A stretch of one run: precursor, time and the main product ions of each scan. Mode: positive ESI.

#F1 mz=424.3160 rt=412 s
strong (>30%): 165.0914 203.1069
medium (5-30%): 137.0961 164.0839 166.0952 205.1226 206.1272 217.1222 220.1445
weak (<5%): 109.1021 135.1167 179.1055 203.1794 204.1116

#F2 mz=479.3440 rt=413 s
strong (>30%): 479.3492
weak (<5%): 133.0852 283.1727 341.2603 397.3094 448.2788 463.3633

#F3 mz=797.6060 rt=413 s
strong (>30%): 519.2914 718.0897 738.6861 795.5085
medium (5-30%): 235.1664 336.2559 351.0789 445.1601 474.3745 531.2229 570.4213 595.3380 631.4958 781.4293

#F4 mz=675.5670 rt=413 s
strong (>30%): 339.2494 395.2808
medium (5-30%): 335.2207 337.2660 337.2814 440.3857 615.5082 657.5522 663.4575

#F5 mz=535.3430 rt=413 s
strong (>30%): 318.7932 377.2658 495.3054 495.3374 495.3572 497.3167 497.3642
medium (5-30%): 289.7884 316.7967 408.7937 493.2965 493.3365 494.2962 496.3136

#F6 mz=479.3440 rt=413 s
strong (>30%): 479.3485
weak (<5%): 331.2657 397.3102 461.3442 463.3476

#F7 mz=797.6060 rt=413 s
strong (>30%): 519.2886
medium (5-30%): 179.0431 335.2227 473.3645 497.3100 520.2954 520.8168 521.2943 611.4352 621.3505 688.4258 744.3336 764.4859 778.5220

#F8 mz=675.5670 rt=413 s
strong (>30%): 339.2505 395.2810 418.2377 673.4996
medium (5-30%): 137.1345 206.1093 336.3234 338.2757 340.2531 349.2122 475.2265 483.3252 659.4634

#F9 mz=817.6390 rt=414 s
strong (>30%): 537.3030
medium (5-30%): 538.3160 817.6300

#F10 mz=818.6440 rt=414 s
strong (>30%): 537.3012
medium (5-30%): 538.3085
weak (<5%): 539.3014

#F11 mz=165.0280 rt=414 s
strong (>30%): 137.0977
medium (5-30%): 81.0703 109.0999 109.1076 119.0848 122.0760
weak (<5%): 67.0559 81.0653 83.0488 91.0510 120.0872 122.0659 136.0974

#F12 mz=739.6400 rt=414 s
strong (>30%): 351.2317 353.2702 409.2947 725.1811

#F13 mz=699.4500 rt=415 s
strong (>30%): 137.1268 243.2137 257.1860 277.2158 401.2245 423.3051 461.4112 530.3542 571.3571 621.6471 635.5059 659.3776 661.1623 683.4368

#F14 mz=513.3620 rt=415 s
strong (>30%): 513.3581
weak (<5%): 209.1163 256.2417 316.1934 397.2789 458.2927 471.3352 472.3103 473.3001 475.2706 476.3148 495.3490 497.3510 505.1407

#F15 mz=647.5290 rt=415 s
strong (>30%): 220.1216 311.2594 335.2210 376.1950 470.6826 497.3261 507.2289 507.3646 608.3926 645.4670
medium (5-30%): 351.2377 604.3764 605.3735 630.4763

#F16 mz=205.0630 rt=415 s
strong (>30%): 149.0997 187.1093 190.0976
medium (5-30%): 79.0559 135.0768 144.0929 159.1123 161.0950 161.1275 163.1147 165.0893 177.1205 177.1301 191.0911

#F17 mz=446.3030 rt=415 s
strong (>30%): 155.1048 186.0663 187.0675 187.0791 283.2349 377.2494 405.2982 406.3446
medium (5-30%): 135.1184 178.9603 256.1403 327.3549 360.3518 391.2749

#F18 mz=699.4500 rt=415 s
strong (>30%): 345.1681 617.5136 659.3760 663.4252 670.3774 688.7181
medium (5-30%): 253.1332 263.2485 421.2558 586.4572 620.3035 645.4420 657.3461 660.3679

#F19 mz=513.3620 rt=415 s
strong (>30%): 513.3549
weak (<5%): 186.0176 303.0939 401.2324 452.3218 453.2971 457.2914 471.3199 475.2846 475.3588 495.3137 495.3436 496.3468 505.3375

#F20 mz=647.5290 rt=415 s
strong (>30%): 135.1229 261.1205 335.2006 335.2216 340.2677 353.2257 433.3016 489.3678 645.4741
medium (5-30%): 163.1514 293.2124 317.2199 350.2335 545.2876

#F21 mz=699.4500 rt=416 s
strong (>30%): 57.0742 115.0609 146.0241 173.1269 355.2825 356.2887 359.3250 371.0863 378.1640 431.2760 439.3255 659.3867 666.4186 692.8760

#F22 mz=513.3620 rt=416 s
strong (>30%): 513.3566
weak (<5%): 112.0769 305.1709 339.2071 452.2846 452.3168 453.3321 457.2887 458.6886 465.3716 472.3509 473.2936 475.2813 495.3674

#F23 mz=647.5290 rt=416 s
strong (>30%): 95.0859 175.1422 220.1313 308.1808 320.2955 335.2232 341.1418 463.3288 475.3434 496.2683 606.3848 608.4058 615.4661 629.4376

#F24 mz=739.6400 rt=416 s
strong (>30%): 133.0992 279.1596 353.2675 354.2762 385.0941 409.2701 409.2926 459.1971 542.5198 669.8427
medium (5-30%): 184.0725 483.3116 638.0602 704.4086

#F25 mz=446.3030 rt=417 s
strong (>30%): 95.0511 97.0565 112.0425 177.1698 187.0365 205.0828 249.1580 303.2241 311.1413 318.2539 322.2370 361.1305 405.3057 407.2993

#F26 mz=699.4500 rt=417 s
strong (>30%): 131.0837 145.1016 242.2008 262.2231 263.1289 282.2682 345.2005 464.2986 658.3834 668.4042
medium (5-30%): 199.1593 245.2225 257.2295 446.3032

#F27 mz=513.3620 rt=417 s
strong (>30%): 264.2682 344.1735 389.2635 415.2654 452.3147 453.3279 457.2984 471.3067 473.2942 475.3063 475.3361 495.3360 495.3830
medium (5-30%): 505.4377

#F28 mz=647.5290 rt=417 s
strong (>30%): 241.1927 267.1459 318.2369 335.2147 336.2240 338.2434 453.3097 453.3338 479.2370 605.3707 606.3766 609.3783 645.5176 647.5363

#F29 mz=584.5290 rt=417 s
strong (>30%): 304.2602 306.2795 322.2706 324.2889 486.4254 566.4839 567.4865
medium (5-30%): 196.1713 307.2853 350.3105 439.3683 446.3885 472.4025 500.4048

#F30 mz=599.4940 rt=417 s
strong (>30%): 319.2250
medium (5-30%): 301.2034 301.2173 302.2177 320.2298 321.2383
weak (<5%): 303.2317 308.2660 416.3238 508.2188 592.6606

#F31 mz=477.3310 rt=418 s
strong (>30%): 477.3334
weak (<5%): 250.1401 275.1331 305.0856 315.2314 316.2347 329.2400 397.3137 435.2864 436.2853 437.2240 437.3008 459.3536 470.3622

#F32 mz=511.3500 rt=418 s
strong (>30%): 511.3439
medium (5-30%): 451.3177
weak (<5%): 149.0027 179.0977 397.2809 452.3245 457.2876 469.3062 473.3201 473.3573 483.3344 493.3192 495.3338 496.3756

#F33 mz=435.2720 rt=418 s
strong (>30%): 121.1060 135.1170 143.0853 147.1176 150.1455 165.0889 185.0106 190.1687 353.2881 357.1526 391.2899 395.2632

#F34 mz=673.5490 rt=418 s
strong (>30%): 671.4820
medium (5-30%): 335.2143 337.2351 338.2365 365.2755 381.2175 391.2403 391.2588 501.3624 509.2717 613.3550 613.5629 630.3588 643.4024

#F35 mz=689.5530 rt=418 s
strong (>30%): 391.2376 392.2586 420.2837 425.2845 561.3764 601.4031 636.2161 657.3708 659.3871 671.4606
medium (5-30%): 184.0729 477.3661 479.3838 673.4852

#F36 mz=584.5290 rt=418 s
strong (>30%): 304.2588 306.2792
medium (5-30%): 182.1525 243.2143 307.2794 308.2819 322.2678 324.3001 444.3474 486.3675 486.4094 566.4847 566.5062 567.4889

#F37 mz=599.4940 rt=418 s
strong (>30%): 319.2261
medium (5-30%): 301.2158 320.2253 321.2355
weak (<5%): 89.0540 133.0883 177.0574 327.1934 445.2498 512.5558

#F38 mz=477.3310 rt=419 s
strong (>30%): 477.3339
weak (<5%): 315.2329 325.2135 351.2418 395.2860 397.3098 435.2856 437.2674 447.2903 463.2826 464.2860

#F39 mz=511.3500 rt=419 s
strong (>30%): 457.2812 458.3055 469.3521
medium (5-30%): 174.1271 197.1665 197.2271 259.1309 361.2635 451.3175 451.3376 472.3203 473.3009 474.2991 495.3438

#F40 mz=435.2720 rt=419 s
strong (>30%): 121.0985 147.1202 177.1731 183.1136 199.1444 201.1624 239.1787 241.2019 267.2111 376.2287 394.2939 402.3351 419.3201 420.3193

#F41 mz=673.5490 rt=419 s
strong (>30%): 119.0872 225.0765 300.1975 335.2147 337.2379 375.2398 587.4034 601.4417 635.3276 658.4294 671.4905
medium (5-30%): 479.3488 497.3943 504.7970

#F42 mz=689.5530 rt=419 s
strong (>30%): 184.0743 337.2704 386.2205 495.3808 525.3663 545.3619 601.4034 602.4142 640.5012 647.5180 651.4419 687.4666 689.5428
medium (5-30%): 489.3372

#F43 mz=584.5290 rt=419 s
strong (>30%): 306.2839 566.4944 567.4913
medium (5-30%): 145.1010 203.1728 222.1818 262.2262 304.2593 304.2708 322.2615 473.3730 515.4188 515.4438 574.0217

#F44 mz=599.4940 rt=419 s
strong (>30%): 319.2268
medium (5-30%): 246.1594 301.2114 320.2311 321.2444
weak (<5%): 302.2071 302.2213 313.2661 468.2894

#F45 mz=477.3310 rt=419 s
strong (>30%): 477.3335
weak (<5%): 294.3038 308.1270 397.2227 399.2852 435.3244 436.3165 437.1880 460.2924 460.3184

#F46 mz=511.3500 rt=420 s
strong (>30%): 361.2752 457.2843 458.2864
medium (5-30%): 165.0915 200.9701 358.2477 401.2318 429.3406 452.3139 457.3073 470.3614 472.2814 473.2918 495.3558

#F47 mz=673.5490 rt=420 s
strong (>30%): 89.0623 133.0869 177.1156 335.2123 337.2350 337.2555 391.2473 393.2545 450.1582 450.2749 461.2860 475.2873 479.3535 620.2500

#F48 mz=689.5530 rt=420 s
strong (>30%): 184.0724 601.3961 601.4207 602.3910 672.4705 677.4769
medium (5-30%): 281.0941 423.3994 461.3411 545.3820 614.3367 636.1539 671.4927 687.4987

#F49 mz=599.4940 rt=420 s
strong (>30%): 319.2237
medium (5-30%): 159.1218 183.1237 221.1490 301.2149 302.2165 320.2283 321.2410 580.4445 584.4413
weak (<5%): 107.0830 132.0483 244.2232 453.2983

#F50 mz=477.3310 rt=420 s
strong (>30%): 477.3343
weak (<5%): 299.2841 309.0956 313.1672 329.2395 329.2587 379.1972 394.2726 397.3161 435.2458 435.2994 436.3261

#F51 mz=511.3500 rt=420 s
strong (>30%): 135.0869 401.2120 429.3330 457.2862 469.3377
medium (5-30%): 175.0947 325.2006 397.2697 402.2281 430.3412 431.3071 458.2861 469.2986 501.4176

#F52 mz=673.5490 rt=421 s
strong (>30%): 89.0624 133.0826 134.0933 335.2208 337.2339 393.3452 459.2739 640.3450 640.3816 641.4200 671.4565
medium (5-30%): 175.0979 339.2547 640.4308

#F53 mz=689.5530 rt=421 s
strong (>30%): 184.0737 333.3485 334.2625 420.2776 486.3705 501.3523 526.1964 533.3781 535.3753 602.4185 650.3878 687.4824 689.5583
medium (5-30%): 503.3663

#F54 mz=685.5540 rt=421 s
strong (>30%): 207.0932 351.2363 381.2580

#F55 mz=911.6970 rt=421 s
strong (>30%): 683.3608 684.3605
medium (5-30%): 273.1815 631.3062 631.3375 654.4976

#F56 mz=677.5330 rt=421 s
strong (>30%): 340.2463 639.3666 675.5094 675.5786

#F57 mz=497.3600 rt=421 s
strong (>30%): 497.3575
medium (5-30%): 459.2860
weak (<5%): 194.1299 254.2488 355.2578 397.2795 426.2021 443.2688 457.2762 457.3315 479.3337 479.3541 480.3582 481.3741

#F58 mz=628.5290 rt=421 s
strong (>30%): 335.2173 349.2346
medium (5-30%): 89.0585 133.0877 249.1426 317.2091 319.2272 415.2560 597.4424 599.4606 611.4264 611.4573 612.4222 613.4844

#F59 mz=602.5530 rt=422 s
strong (>30%): 135.1224 144.0893 277.1078 295.2258 300.2866 301.1801 305.1796 308.2881 324.2865 327.3144 340.2276 407.2773 516.3137 517.1342

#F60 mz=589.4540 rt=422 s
strong (>30%): 295.1921 335.2162
medium (5-30%): 552.3641

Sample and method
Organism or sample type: Lecanicillium psalliotae
Acquired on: Xevo TQ MS
Run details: strain: H35; medium: brown rice
Title: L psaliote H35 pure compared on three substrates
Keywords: Hyperparasite fungi
Repository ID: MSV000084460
